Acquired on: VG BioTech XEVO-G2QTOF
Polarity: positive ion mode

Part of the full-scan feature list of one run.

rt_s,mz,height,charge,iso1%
254,219.172,8.2e2,-,-
254,455.265,5.2e2,-,-
254,397.205,5.0e2,-,-
254,597.159,5.5e2,-,-
254,317.063,5.4e2,-,-
254,259.081,1.3e3,-,-
254,145.049,1.2e3,-,-
254,659.300,5.8e2,-,-
254,455.271,5.2e2,-,-
254,265.092,4.9e2,-,-
254,625.180,8.6e2,-,-
254,253.180,5.1e2,-,-
254,127.039,8.3e2,-,-
254,265.165,7.2e2,-,-
255,590.276,8.0e2,1,35
255,235.169,5.6e2,-,-
255,253.184,5.2e2,-,-
255,451.123,7.2e2,-,-
255,97.027,6.2e2,-,-
255,177.055,6.1e2,-,-
255,163.063,8.7e2,-,-
255,590.286,7.3e2,-,-
255,622.268,6.7e2,-,-
255,133.050,5.3e2,-,-
255,163.058,7.6e2,-,-
255,625.179,8.6e2,-,-
255,609.299,8.4e2,-,-
255,603.355,9.2e2,-,-
255,1006.489,8.7e2,-,-
256,158.964,5.1e2,-,-
256,1006.509,7.5e2,1,52
256,621.372,6.1e2,-,-
256,459.299,1.1e3,-,-
256,345.241,5.1e2,-,-
256,423.288,7.6e2,1,36
256,654.263,6.4e2,-,-
256,435.150,5.7e2,-,-
256,622.278,5.7e2,-,-
256,441.298,1.4e3,1,25
256,502.164,6.4e2,-,-
256,111.020,5.5e2,-,-
256,654.255,5.4e2,1,44
256,594.304,5.5e2,-,-
257,405.282,5.6e2,-,-
257,463.327,5.1e2,-,-
257,287.062,4.9e2,-,-
257,327.233,5.4e2,-,-
257,502.178,6.2e2,-,-
257,167.071,1.3e3,1,15
257,593.299,1.1e3,-,-
257,236.143,7.4e2,-,-
257,201.165,7.6e2,-,-
257,502.169,1.1e3,-,-
257,510.214,7.5e2,-,-
257,371.207,7.3e2,-,-
258,609.293,8.1e2,-,-
258,457.283,6.4e2,-,-
258,459.292,6.0e2,-,-
258,610.306,1.4e3,-,-
258,254.154,1.1e3,-,-
258,583.330,5.3e2,-,-
258,563.201,5.2e2,-,-
258,528.225,1.1e3,-,-
258,601.340,8.0e2,1,37
258,485.256,5.6e2,-,-
259,502.176,8.6e2,-,-
259,457.292,6.9e2,-,-
259,611.309,6.1e2,1,32
259,235.174,6.1e2,-,-
259,467.232,6.1e2,-,-
259,421.275,6.4e2,-,-
259,439.280,5.4e2,1,28
259,620.356,6.0e2,-,-
259,621.344,8.3e2,-,-
259,459.298,7.1e2,-,-
259,528.213,4.8e2,-,-
259,526.210,1.4e3,-,-
259,620.344,5.3e2,-,-
259,619.352,1.4e3,-,-
259,235.170,9.0e2,1,23
259,466.187,6.1e2,1,38
259,111.020,5.5e2,-,-
260,185.080,7.7e2,-,-
260,404.194,7.0e2,-,-
260,606.277,1.1e3,-,-
260,135.116,5.0e2,-,-
260,304.126,5.0e2,-,-
260,253.180,1.3e3,-,-
260,457.150,5.0e2,-,-
260,459.291,6.5e2,-,-
260,527.207,6.1e2,-,-
260,404.190,1.5e3,1,22
260,624.288,1.4e3,1,36
260,441.291,5.8e2,-,-
260,158.003,5.8e2,-,-
261,311.238,7.3e2,-,-
261,298.111,6.3e2,-,-
261,177.055,1.3e3,-,-
261,487.267,8.7e2,-,-
261,187.096,9.0e2,-,-
